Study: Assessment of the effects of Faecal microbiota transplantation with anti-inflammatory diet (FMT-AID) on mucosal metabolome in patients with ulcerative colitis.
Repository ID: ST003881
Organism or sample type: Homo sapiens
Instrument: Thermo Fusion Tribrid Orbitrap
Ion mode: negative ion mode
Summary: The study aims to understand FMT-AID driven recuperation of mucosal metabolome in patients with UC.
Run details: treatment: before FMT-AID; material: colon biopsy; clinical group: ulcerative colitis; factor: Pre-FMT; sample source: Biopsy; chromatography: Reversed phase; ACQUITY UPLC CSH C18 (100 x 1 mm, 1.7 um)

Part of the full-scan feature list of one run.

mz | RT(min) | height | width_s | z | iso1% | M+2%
89.0153 | 3.24 | 1.6e4 | 23 | - | - | -
649.0915 | 3.24 | 1.3e4 | 14 | - | - | -
399.0101 | 3.24 | 1.3e4 | 135 | - | - | -
236.9266 | 3.24 | 1.0e4 | 76 | - | - | -
243.9470 | 3.24 | 1.0e4 | 75 | - | - | -
227.8944 | 3.24 | 9.3e3 | 64 | - | - | -
331.0043 | 3.24 | 8.8e3 | 41 | - | - | -
177.0209 | 3.24 | 8.3e3 | 23 | - | - | -
164.9474 | 3.27 | 6.2e4 | 110 | - | - | -
246.8865 | 3.27 | 2.0e4 | 103 | - | - | -
205.9359 | 3.27 | 1.9e4 | 101 | - | - | -
275.9187 | 3.27 | 1.5e4 | 76 | - | - | -
291.8838 | 3.27 | 1.3e4 | 67 | - | - | -
618.1113 | 3.27 | 1.2e4 | 50 | - | - | -
664.0565 | 3.27 | 1.1e4 | 14 | - | - | -
112.9878 | 3.27 | 8.8e3 | 41 | - | - | -
328.9040 | 3.27 | 8.7e3 | 50 | - | - | -
100.0038 | 3.27 | 8.0e3 | 50 | - | - | -
157.0869 | 3.27 | 7.4e3 | 96 | - | - | -
330.1310 | 3.27 | 7.2e3 | 12 | - | - | -
252.9035 | 3.27 | 6.7e3 | 23 | - | - | -
207.0147 | 3.30 | 1.1e5 | 156 | - | - | -
226.9181 | 3.30 | 3.2e4 | 110 | - | - | -
241.8827 | 3.30 | 3.0e4 | 69 | - | - | -
228.9967 | 3.30 | 2.6e4 | 151 | - | - | -
146.9232 | 3.30 | 2.5e4 | 48 | - | - | -
199.0724 | 3.30 | 2.4e4 | 20 | - | - | -
232.9351 | 3.30 | 8.8e3 | 44 | - | - | -
359.8526 | 3.30 | 8.3e3 | 30 | - | - | -
102.9486 | 3.30 | 7.5e3 | 27 | - | - | -
368.9995 | 3.33 | 1.1e5 | 140 | - | - | -
303.9137 | 3.33 | 4.0e4 | 71 | - | - | -
218.0670 | 3.33 | 2.1e4 | 21 | - | - | -
472.1663 | 3.33 | 1.6e4 | 21 | - | - | -
600.1012 | 3.33 | 1.3e4 | 53 | - | - | -
125.0355 | 3.33 | 1.3e4 | 425 | - | - | -
345.1417 | 3.33 | 1.1e4 | 14 | - | - | -
196.9853 | 3.33 | 1.0e4 | 25 | - | - | -
116.9310 | 3.33 | 1.0e4 | 60 | - | - | -
176.9603 | 3.33 | 1.0e4 | 89 | - | - | -
309.8702 | 3.33 | 9.9e3 | 62 | - | - | -
237.9304 | 3.33 | 9.1e3 | 80 | - | - | -
359.8712 | 3.33 | 7.8e3 | 60 | - | - | -
320.0732 | 3.33 | 7.7e3 | 9 | - | - | -
196.9411 | 3.33 | 6.7e3 | 23 | - | - | -
273.0019 | 3.36 | 7.4e4 | 162 | - | - | -
617.1081 | 3.36 | 3.9e4 | 59 | - | - | -
307.8907 | 3.36 | 2.0e4 | 69 | - | - | -
248.9001 | 3.36 | 1.8e4 | 76 | - | - | -
375.8781 | 3.36 | 1.2e4 | 62 | - | - | -
390.9814 | 3.36 | 1.1e4 | 69 | - | - | -
153.0191 | 3.36 | 1.0e4 | 119 | - | - | -
103.9200 | 3.36 | 8.8e3 | 20 | - | - | -
221.0820 | 3.36 | 8.7e3 | 106 | - | - | -
421.8836 | 3.36 | 8.6e3 | 37 | - | - | -
437.9059 | 3.36 | 8.4e3 | 60 | - | - | -
306.0216 | 3.36 | 8.2e3 | 44 | - | - | -
437.8486 | 3.36 | 7.7e3 | 32 | - | - | -
159.9390 | 3.39 | 8.3e4 | 117 | - | - | -
335.8911 | 3.39 | 4.4e4 | 71 | 1 | 16 | -
264.1372 | 3.39 | 3.4e4 | 14 | - | - | -
343.0478 | 3.39 | 2.5e4 | 46 | - | - | -
102.0195 | 3.39 | 1.5e4 | 368 | - | - | -
414.0434 | 3.39 | 1.5e4 | 69 | - | - | -
294.9839 | 3.39 | 1.1e4 | 82 | - | - | -
162.9337 | 3.39 | 1.1e4 | 94 | - | - | -
161.8940 | 3.39 | 7.9e3 | 87 | - | - | -
170.9414 | 3.39 | 7.8e3 | 64 | - | - | -
285.9087 | 3.42 | 1.0e5 | 73 | - | - | -
360.9709 | 3.42 | 6.2e4 | 75 | - | - | -
219.0776 | 3.42 | 5.7e4 | 16 | - | - | -
404.0150 | 3.42 | 3.7e4 | 32 | - | - | -
418.0301 | 3.42 | 2.8e4 | 35 | - | - | -
225.8973 | 3.42 | 2.7e4 | 96 | - | - | -
378.9186 | 3.42 | 2.2e4 | 69 | - | - | -
179.9362 | 3.42 | 2.2e4 | 73 | - | - | -
371.9012 | 3.42 | 2.1e4 | 67 | - | - | -
621.0796 | 3.42 | 1.5e4 | 51 | - | - | -
446.9062 | 3.42 | 1.0e4 | 35 | - | - | -
290.9673 | 3.42 | 8.9e3 | 48 | - | - | -
201.1133 | 3.42 | 8.4e3 | 83 | - | - | -
158.8930 | 3.42 | 7.3e3 | 44 | - | - | -
225.1133 | 3.42 | 7.3e3 | 41 | - | - | -
403.8787 | 3.42 | 7.2e3 | 39 | - | - | -
248.9606 | 3.45 | 4.9e4 | 80 | - | - | -
261.8511 | 3.45 | 1.8e4 | 73 | - | - | -
148.9187 | 3.45 | 1.4e4 | 96 | - | - | -
428.9584 | 3.45 | 9.6e3 | 60 | - | - | -
102.9329 | 3.45 | 9.4e3 | 48 | - | - | -
287.0652 | 3.45 | 9.2e3 | 9 | - | - | -
194.0129 | 3.45 | 8.1e3 | 57 | - | - | -
356.8308 | 3.45 | 7.8e3 | 44 | - | - | -
311.8337 | 3.45 | 7.6e3 | 25 | - | - | -
326.9038 | 3.45 | 7.4e3 | 32 | - | - | -
305.0182 | 3.48 | 6.8e4 | 119 | - | - | -
383.1145 | 3.48 | 5.0e4 | 9 | - | - | -
599.0976 | 3.48 | 4.8e4 | 57 | - | - | -
257.9138 | 3.48 | 2.6e4 | 71 | - | - | -
391.9005 | 3.48 | 2.5e4 | 101 | - | - | -
353.8961 | 3.48 | 2.5e4 | 69 | - | - | -
419.9882 | 3.48 | 2.1e4 | 41 | - | - | -
203.9461 | 3.48 | 1.7e4 | 76 | - | - | -
119.9468 | 3.48 | 1.1e4 | 55 | - | - | -
254.9171 | 3.48 | 1.1e4 | 71 | - | - | -
370.0029 | 3.48 | 9.8e3 | 96 | - | - | -
320.0735 | 3.48 | 8.6e3 | 16 | - | - | -
112.0038 | 3.48 | 7.6e3 | 16 | - | - | -
292.1404 | 3.48 | 7.2e3 | 12 | - | - | -
155.0097 | 3.48 | 7.2e3 | 30 | - | - | -
310.9312 | 3.50 | 5.1e4 | 80 | - | - | -
91.0130 | 3.50 | 4.4e4 | 25 | - | - | -
410.0319 | 3.50 | 3.3e4 | 41 | - | - | -
304.9141 | 3.50 | 3.2e4 | 82 | - | - | -
240.0515 | 3.50 | 2.6e4 | 41 | - | - | -
236.9296 | 3.50 | 2.3e4 | 76 | - | - | -
197.9024 | 3.50 | 1.2e4 | 78 | - | - | -
422.9415 | 3.50 | 1.0e4 | 78 | - | - | -
142.9288 | 3.50 | 9.9e3 | 75 | - | - | -
440.0118 | 3.50 | 9.3e3 | 27 | - | - | -
164.8954 | 3.50 | 8.9e3 | 106 | - | - | -
114.9897 | 3.50 | 8.6e3 | 82 | - | - | -
490.8174 | 3.50 | 8.5e3 | 66 | - | - | -
262.9119 | 3.50 | 7.6e3 | 46 | - | - | -
192.9288 | 3.53 | 4.8e4 | 76 | - | - | -
418.9795 | 3.53 | 2.8e4 | 39 | - | - | -
146.9232 | 3.53 | 2.5e4 | 53 | - | - | -
425.9970 | 3.53 | 2.0e4 | 34 | - | - | -
418.0971 | 3.53 | 1.9e4 | 76 | - | - | -
209.9269 | 3.53 | 1.3e4 | 103 | - | - | -
201.0881 | 3.53 | 1.0e4 | 18 | - | - | -
432.0140 | 3.53 | 9.0e3 | 23 | - | - | -
322.8869 | 3.53 | 7.9e3 | 39 | - | - | -
440.8892 | 3.56 | 1.1e4 | 64 | - | - | -
376.0863 | 3.56 | 1.1e4 | 85 | - | - | -
211.0976 | 3.56 | 8.8e3 | 171 | - | - | -
433.8718 | 3.56 | 7.2e3 | 35 | - | - | -
296.9842 | 3.56 | 7.0e3 | 53 | - | - | -
304.0342 | 3.59 | 5.2e4 | 21 | 2 | 25 | -
129.9756 | 3.59 | 2.8e4 | 106 | - | - | -
372.9740 | 3.59 | 1.4e4 | 34 | - | - | -
440.9615 | 3.59 | 1.4e4 | 41 | - | - | -
364.0266 | 3.59 | 9.3e3 | 32 | - | - | -
320.0513 | 3.59 | 9.2e3 | 27 | - | - | -
240.8709 | 3.59 | 9.1e3 | 57 | - | - | -
174.9514 | 3.59 | 8.1e3 | 16 | - | - | -
155.0349 | 3.59 | 7.6e3 | 105 | - | - | -
384.9356 | 3.59 | 7.5e3 | 28 | - | - | -
429.1265 | 3.62 | 8.9e4 | 16 | 1 | 20 | -
227.0674 | 3.62 | 6.4e4 | 12 | - | - | -
290.0632 | 3.62 | 5.0e4 | 11 | - | - | -
263.0442 | 3.62 | 4.8e4 | 12 | - | - | -
161.9356 | 3.62 | 4.0e4 | 80 | - | - | -
609.0758 | 3.62 | 2.5e4 | 21 | - | - | -
237.0882 | 3.62 | 2.5e4 | 23 | - | - | -
158.9409 | 3.62 | 1.9e4 | 117 | - | - | -
286.0505 | 3.62 | 1.8e4 | 14 | - | - | -
265.0412 | 3.62 | 1.8e4 | 12 | - | - | -
205.9327 | 3.62 | 1.4e4 | 73 | - | - | -
104.9537 | 3.62 | 1.2e4 | 89 | - | - | -
251.9383 | 3.62 | 9.1e3 | 71 | - | - | -
143.9353 | 3.62 | 8.6e3 | 51 | - | - | -
173.5397 | 3.62 | 8.4e3 | 20 | - | - | -
145.9307 | 3.65 | 1.0e5 | 336 | - | - | -
233.9309 | 3.65 | 3.3e4 | 101 | - | - | -
316.9481 | 3.65 | 1.9e4 | 55 | - | - | -
275.8799 | 3.65 | 1.5e4 | 73 | - | - | -
274.1409 | 3.65 | 1.3e4 | 34 | - | - | -
162.9338 | 3.65 | 1.1e4 | 20 | - | - | -
325.8623 | 3.65 | 1.1e4 | 64 | - | - | -
380.0155 | 3.65 | 9.2e3 | 62 | - | - | -
299.9192 | 3.65 | 8.8e3 | 32 | - | - | -
202.0721 | 3.65 | 8.4e3 | 50 | - | - | -
239.9031 | 3.68 | 9.6e4 | 76 | - | - | -
91.0128 | 3.68 | 4.0e4 | 18 | - | - | -
266.0897 | 3.68 | 3.8e4 | 11 | - | - | -
365.8839 | 3.68 | 2.1e4 | 76 | - | - | -
260.9164 | 3.68 | 1.6e4 | 75 | - | - | -
229.8743 | 3.68 | 1.5e4 | 67 | - | - | -
376.1364 | 3.68 | 1.5e4 | 16 | - | - | -
372.1059 | 3.68 | 8.5e3 | 16 | - | - | -
283.9134 | 3.68 | 7.7e3 | 46 | - | - | -
226.9661 | 3.68 | 7.5e3 | 35 | - | - | -
325.9011 | 3.68 | 7.1e3 | 35 | - | - | -
240.9029 | 3.68 | 6.9e3 | 32 | - | - | -
171.9469 | 3.68 | 6.7e3 | 14 | - | - | -
146.9658 | 3.71 | 8.3e4 | 64 | - | - | -
163.9413 | 3.71 | 1.3e4 | 94 | - | - | -
233.9469 | 3.71 | 1.1e4 | 78 | - | - | -
491.2111 | 3.71 | 1.1e4 | 12 | - | - | -
300.1203 | 3.71 | 9.2e3 | 12 | - | - | -
200.0565 | 3.71 | 8.8e3 | 46 | - | - | -
475.1320 | 3.71 | 7.4e3 | 12 | - | - | -
286.9085 | 3.71 | 7.3e3 | 48 | - | - | -
145.0505 | 3.74 | 6.6e4 | 28 | - | - | -
391.0163 | 3.74 | 2.4e4 | 35 | - | - | -
397.1730 | 3.74 | 1.3e4 | 7 | - | - | -
168.0302 | 3.74 | 7.2e3 | 39 | - | - | -
113.0606 | 3.74 | 6.8e3 | 34 | - | - | -
237.0915 | 3.77 | 9.9e4 | 12 | 1 | 11 | -
127.0148 | 3.77 | 3.2e4 | 393 | - | - | -
162.8933 | 3.77 | 2.0e4 | 236 | - | - | -
426.0225 | 3.77 | 1.2e4 | 226 | - | - | -
258.0056 | 3.77 | 7.3e3 | 14 | - | - | -
312.0951 | 3.80 | 1.1e5 | 12 | 1 | 10 | -
260.0236 | 3.80 | 4.7e4 | 28 | - | - | -
315.0836 | 3.80 | 2.9e4 | 7 | - | - | -
302.0660 | 3.80 | 2.5e4 | 9 | - | - | -
160.0614 | 3.80 | 2.4e4 | 12 | - | - | -
329.0853 | 3.80 | 2.1e4 | 9 | - | - | -
347.0400 | 3.80 | 1.9e4 | 55 | - | - | -
384.0985 | 3.80 | 1.9e4 | 7 | - | - | -
246.9680 | 3.80 | 8.1e3 | 23 | - | - | -
317.0992 | 3.83 | 4.0e4 | 12 | - | - | -
379.0567 | 3.83 | 2.0e4 | 39 | - | - | -
544.2375 | 3.83 | 1.4e4 | 16 | - | - | -
89.0258 | 3.83 | 1.3e4 | 39 | - | - | -
533.0065 | 3.83 | 1.3e4 | 16 | - | - | -
90.9969 | 3.83 | 1.1e4 | 53 | - | - | -
91.0072 | 3.83 | 8.3e3 | 20 | - | - | -
548.1038 | 3.86 | 1.0e5 | 11 | 1 | 21 | -
147.0662 | 3.86 | 4.4e4 | 12 | - | - | -
453.0757 | 3.86 | 2.2e4 | 21 | - | - | -
343.1624 | 3.86 | 2.2e4 | 9 | - | - | -
282.1462 | 3.86 | 1.2e4 | 27 | - | - | -
339.1675 | 3.86 | 7.9e3 | 9 | - | - | -
182.0458 | 3.89 | 4.8e4 | 14 | - | - | -
352.0513 | 3.89 | 1.7e4 | 16 | - | - | -
471.0359 | 3.89 | 1.7e4 | 20 | - | - | -
412.1921 | 3.89 | 1.0e4 | 20 | - | - | -
403.0485 | 3.92 | 9.9e4 | 14 | 1 | 14 | -
451.1208 | 3.92 | 6.7e4 | 18 | 1 | 19 | -
135.0310 | 3.92 | 5.6e4 | 12 | - | - | -
267.1228 | 3.92 | 5.4e4 | 9 | - | - | -
325.0323 | 3.92 | 3.7e4 | 18 | - | - | -
625.1241 | 3.92 | 3.5e4 | 9 | - | - | -
267.0810 | 3.92 | 3.3e4 | 14 | - | - | -
387.0230 | 3.92 | 3.3e4 | 12 | - | - | -
571.1311 | 3.92 | 3.0e4 | 7 | - | - | -
619.1071 | 3.92 | 2.9e4 | 7 | - | - | -
412.2568 | 3.92 | 2.6e4 | 11 | - | - | -
468.1109 | 3.92 | 2.6e4 | 11 | - | - | -
479.9836 | 3.92 | 2.4e4 | 16 | - | - | -
267.0846 | 3.92 | 2.4e4 | 11 | - | - | -
406.9914 | 3.92 | 2.1e4 | 12 | - | - | -
415.0043 | 3.92 | 2.0e4 | 12 | - | - | -
265.9156 | 3.92 | 1.6e4 | 7 | - | - | -
267.0870 | 3.92 | 1.4e4 | 11 | - | - | -
336.0583 | 3.92 | 1.2e4 | 11 | - | - | -
379.0875 | 3.92 | 8.1e3 | 9 | - | - | -
313.0395 | 3.95 | 1.0e5 | 9 | - | - | -
365.0410 | 3.95 | 9.9e4 | 12 | 1 | 11 | -
385.0095 | 3.95 | 6.6e4 | 11 | - | - | -
365.0505 | 3.95 | 6.5e4 | 11 | - | - | -
399.1159 | 3.95 | 6.3e4 | 9 | - | - | -
596.1710 | 3.95 | 6.1e4 | 7 | - | - | -
313.0791 | 3.95 | 4.8e4 | 12 | - | - | -
572.1473 | 3.95 | 4.4e4 | 9 | - | - | -
366.9988 | 3.95 | 4.4e4 | 11 | - | - | -
465.0190 | 3.95 | 3.6e4 | 16 | - | - | -
357.1053 | 3.95 | 3.2e4 | 12 | - | - | -
461.9785 | 3.95 | 3.1e4 | 12 | - | - | -
588.0656 | 3.95 | 2.5e4 | 7 | - | - | -
343.0898 | 3.95 | 2.4e4 | 11 | - | - | -
458.0989 | 3.95 | 2.3e4 | 9 | - | - | -
630.1319 | 3.95 | 2.3e4 | 11 | - | - | -
283.0820 | 3.95 | 2.1e4 | 11 | - | - | -
66.7682 | 3.95 | 2.1e4 | 12 | - | - | -
313.5414 | 3.95 | 1.6e4 | 9 | - | - | -
177.0226 | 3.95 | 1.5e4 | 11 | - | - | -
591.1098 | 3.95 | 1.4e4 | 9 | - | - | -
649.0680 | 3.95 | 1.4e4 | 12 | - | - | -
302.1359 | 3.95 | 1.3e4 | 34 | - | - | -
351.0351 | 3.95 | 1.3e4 | 12 | - | - | -
400.0204 | 3.95 | 1.2e4 | 7 | - | - | -
66.7688 | 3.95 | 1.2e4 | 9 | - | - | -
293.0703 | 3.95 | 1.1e4 | 9 | - | - | -
416.9998 | 3.95 | 1.0e4 | 7 | - | - | -
401.9671 | 3.95 | 8.1e3 | 7 | - | - | -
265.9196 | 3.95 | 7.0e3 | 7 | - | - | -
267.0263 | 3.98 | 5.6e4 | 11 | - | - | -
547.1199 | 3.98 | 5.5e4 | 7 | - | - | -
318.0612 | 3.98 | 3.7e4 | 12 | - | - | -
173.5385 | 3.98 | 3.7e4 | 12 | - | - | -
87.0450 | 3.98 | 2.9e4 | 12 | - | - | -
345.0802 | 3.98 | 2.6e4 | 12 | - | - | -
412.0426 | 3.98 | 2.4e4 | 14 | - | - | -
380.0519 | 3.98 | 2.3e4 | 11 | - | - | -
173.0090 | 3.98 | 2.2e4 | 28 | - | - | -
532.1900 | 3.98 | 2.1e4 | 9 | - | - | -
489.2317 | 3.98 | 2.1e4 | 9 | - | - | -
427.0070 | 3.98 | 1.9e4 | 11 | - | - | -
400.1840 | 3.98 | 1.7e4 | 12 | - | - | -
428.0884 | 3.98 | 1.6e4 | 7 | - | - | -
421.0979 | 3.98 | 1.3e4 | 7 | - | - | -
410.0007 | 3.98 | 1.1e4 | 9 | - | - | -
380.0600 | 3.98 | 1.1e4 | 35 | - | - | -
327.0293 | 3.98 | 1.1e4 | 9 | - | - | -
317.0451 | 3.98 | 9.7e3 | 9 | - | - | -
187.1088 | 3.98 | 7.7e3 | 30 | - | - | -
211.0015 | 3.98 | 7.6e3 | 44 | - | - | -
235.0824 | 4.01 | 5.4e4 | 11 | - | - | -
199.0224 | 4.01 | 3.2e4 | 11 | - | - | -
355.2353 | 4.01 | 3.1e4 | 21 | - | - | -
418.0595 | 4.01 | 1.6e4 | 16 | - | - | -
173.0138 | 4.01 | 1.3e4 | 27 | - | - | -
214.9874 | 4.01 | 1.2e4 | 9 | - | - | -
221.0046 | 4.01 | 9.7e3 | 7 | - | - | -
480.0300 | 4.01 | 7.2e3 | 7 | - | - | -
268.1305 | 4.04 | 1.9e4 | 34 | - | - | -
286.0252 | 4.04 | 1.2e4 | 25 | - | - | -
202.0722 | 4.04 | 9.0e3 | 20 | - | - | -
270.1096 | 4.04 | 8.5e3 | 7 | - | - | -
160.0073 | 4.07 | 4.8e4 | 21 | - | - | -
123.0086 | 4.07 | 4.2e4 | 391 | - | - | -
456.5548 | 4.07 | 3.1e4 | 20 | 2 | 38 | -
384.0329 | 4.07 | 1.8e4 | 43 | - | - | -
397.1730 | 4.07 | 1.1e4 | 7 | - | - | -
112.0039 | 4.07 | 9.5e3 | 30 | - | - | -
151.0226 | 4.07 | 9.2e3 | 23 | - | - | -
251.1038 | 4.07 | 8.0e3 | 9 | - | - | -
156.0301 | 4.07 | 7.7e3 | 16 | - | - | -
189.0670 | 4.07 | 7.0e3 | 7 | - | - | -
207.0775 | 4.10 | 1.1e5 | 11 | - | - | -
486.2208 | 4.10 | 6.6e4 | 9 | 1 | 23 | -
275.0651 | 4.10 | 6.1e4 | 11 | - | - | -
190.0510 | 4.10 | 5.3e4 | 11 | - | - | -
411.1887 | 4.10 | 4.7e4 | 27 | - | - | -
90.9936 | 4.10 | 3.7e4 | 18 | - | - | -
218.0493 | 4.10 | 3.3e4 | 9 | - | - | -
497.1140 | 4.10 | 3.0e4 | 9 | - | - | -
204.9425 | 4.10 | 2.7e4 | 112 | - | - | -
173.0090 | 4.10 | 2.6e4 | 12 | - | - | -
340.1516 | 4.10 | 2.0e4 | 18 | - | - | -
441.0899 | 4.10 | 2.0e4 | 18 | - | - | -
351.1313 | 4.10 | 2.0e4 | 23 | - | - | -
465.1742 | 4.10 | 1.8e4 | 18 | - | - | -
408.1527 | 4.10 | 1.7e4 | 20 | - | - | -
337.0357 | 4.10 | 1.6e4 | 7 | - | - | -
343.0529 | 4.10 | 1.2e4 | 7 | - | - | -
438.1632 | 4.10 | 1.1e4 | 16 | - | - | -
101.9407 | 4.10 | 1.0e4 | 110 | - | - | -
173.0455 | 4.10 | 8.7e3 | 32 | - | - | -
119.9468 | 4.10 | 8.5e3 | 16 | - | - | -
453.0665 | 4.10 | 7.6e3 | 20 | - | - | -
266.0896 | 4.13 | 1.0e5 | 7 | 1 | 12 | -
300.1203 | 4.13 | 7.8e4 | 11 | - | - | -
310.9312 | 4.13 | 4.4e4 | 20 | - | - | -
319.0661 | 4.13 | 3.5e4 | 9 | - | - | -
197.0585 | 4.13 | 3.0e4 | 50 | - | - | -
369.1305 | 4.13 | 2.8e4 | 11 | - | - | -
475.1321 | 4.13 | 2.2e4 | 9 | - | - | -
371.9011 | 4.13 | 1.7e4 | 16 | - | - | -
409.1366 | 4.13 | 1.6e4 | 7 | - | - | -
472.1687 | 4.13 | 1.2e4 | 7 | - | - | -
233.9469 | 4.13 | 1.1e4 | 11 | - | - | -
306.0581 | 4.13 | 9.8e3 | 16 | - | - | -
166.0590 | 4.13 | 8.9e3 | 119 | - | - | -
322.8869 | 4.13 | 8.3e3 | 12 | - | - | -
243.9471 | 4.13 | 8.1e3 | 16 | - | - | -
142.9289 | 4.13 | 7.9e3 | 14 | - | - | -
280.9384 | 4.13 | 7.7e3 | 21 | - | - | -
237.9304 | 4.13 | 7.5e3 | 14 | - | - | -
194.9898 | 4.13 | 7.2e3 | 12 | - | - | -
320.0735 | 4.16 | 8.2e4 | 11 | - | - | -
315.0836 | 4.16 | 5.8e4 | 9 | - | - | -
332.0738 | 4.16 | 2.8e4 | 7 | - | - | -
316.0611 | 4.16 | 2.7e4 | 9 | - | - | -
295.0937 | 4.16 | 2.3e4 | 9 | - | - | -
295.0518 | 4.16 | 2.0e4 | 9 | - | - | -
299.0320 | 4.16 | 1.9e4 | 7 | - | - | -
489.5714 | 4.16 | 1.9e4 | 98 | - | - | -
555.1075 | 4.16 | 1.8e4 | 11 | - | - | -
446.1894 | 4.16 | 1.4e4 | 7 | - | - | -
305.0547 | 4.16 | 1.3e4 | 7 | - | - | -
495.1848 | 4.16 | 1.3e4 | 21 | - | - | -
137.0355 | 4.16 | 1.2e4 | 36 | - | - | -
246.9681 | 4.16 | 1.1e4 | 14 | - | - | -
162.9331 | 4.16 | 1.1e4 | 21 | - | - | -
325.8624 | 4.16 | 1.1e4 | 11 | - | - | -
459.2211 | 4.16 | 1.0e4 | 7 | - | - | -
102.9334 | 4.16 | 9.6e3 | 12 | - | - | -
215.1402 | 4.16 | 8.7e3 | 9 | - | - | -
293.0548 | 4.19 | 6.6e4 | 11 | - | - | -
230.9560 | 4.19 | 2.8e4 | 73 | - | - | -
188.0564 | 4.19 | 2.4e4 | 23 | - | - | -
434.0721 | 4.19 | 2.3e4 | 45 | - | - | -
185.0567 | 4.19 | 2.3e4 | 9 | - | - | -
308.1618 | 4.19 | 2.0e4 | 20 | - | - | -
196.9855 | 4.19 | 1.8e4 | 46 | - | - | -
378.9187 | 4.19 | 1.8e4 | 16 | - | - | -
289.8855 | 4.19 | 1.3e4 | 90 | - | - | -
203.9461 | 4.19 | 1.3e4 | 100 | - | - | -
238.9969 | 4.19 | 1.2e4 | 90 | - | - | -
160.9391 | 4.19 | 1.1e4 | 194 | - | - | -
309.1094 | 4.19 | 1.1e4 | 7 | - | - | -
272.9674 | 4.19 | 9.2e3 | 75 | - | - | -
291.8839 | 4.19 | 9.1e3 | 16 | - | - | -
347.1099 | 4.19 | 9.1e3 | 7 | - | - | -
714.3797 | 4.19 | 8.4e3 | 11 | - | - | -
236.9266 | 4.19 | 8.1e3 | 12 | - | - | -
